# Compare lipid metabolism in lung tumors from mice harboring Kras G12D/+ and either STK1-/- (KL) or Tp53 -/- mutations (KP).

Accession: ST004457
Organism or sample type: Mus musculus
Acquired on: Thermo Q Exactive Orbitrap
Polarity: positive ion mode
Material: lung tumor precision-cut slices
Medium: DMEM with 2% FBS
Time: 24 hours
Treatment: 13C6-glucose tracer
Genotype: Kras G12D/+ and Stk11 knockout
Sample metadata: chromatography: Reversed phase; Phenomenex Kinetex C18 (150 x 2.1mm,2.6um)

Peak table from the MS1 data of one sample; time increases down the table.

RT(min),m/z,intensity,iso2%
1.58,372.738,2.9e6,-
1.58,432.693,2.8e6,-
1.58,370.741,1.4e6,-
1.58,312.782,1.3e6,-
1.58,550.608,1.1e6,-
1.58,694.421,1.1e6,-
1.59,256.821,4.2e6,-
1.59,430.696,2.8e6,-
1.59,314.779,2.4e6,-
1.59,258.818,2.2e6,-
1.59,490.652,2.2e6,-
1.59,548.611,1.5e6,-
1.59,434.690,1.4e6,-
1.59,492.649,1.4e6,-
1.59,674.886,1.3e6,-
1.60,374.735,2.3e6,-
1.60,488.655,2.0e6,-
1.60,696.899,1.7e6,-
1.60,718.912,1.5e6,-
1.60,316.776,1.4e6,-
1.60,428.699,1.3e6,-
1.60,546.614,1.1e6,-
1.60,376.732,1.1e6,-
1.60,606.569,1.1e6,-
1.60,630.860,1.1e6,-
1.61,740.925,1.4e6,-
1.61,652.873,1.0e6,-
1.63,396.782,1.5e6,-
1.64,316.136,5.4e6,-
1.64,302.121,2.3e6,-
1.64,478.785,1.5e6,-
1.64,743.403,1.5e6,-
1.64,677.364,1.3e6,-
1.64,454.741,1.1e6,-
1.65,536.744,1.1e6,-
1.66,420.827,2.4e6,-
1.66,418.830,2.1e6,-
1.66,383.116,2.0e6,-
1.66,699.377,1.6e6,-
1.66,721.390,1.4e6,-
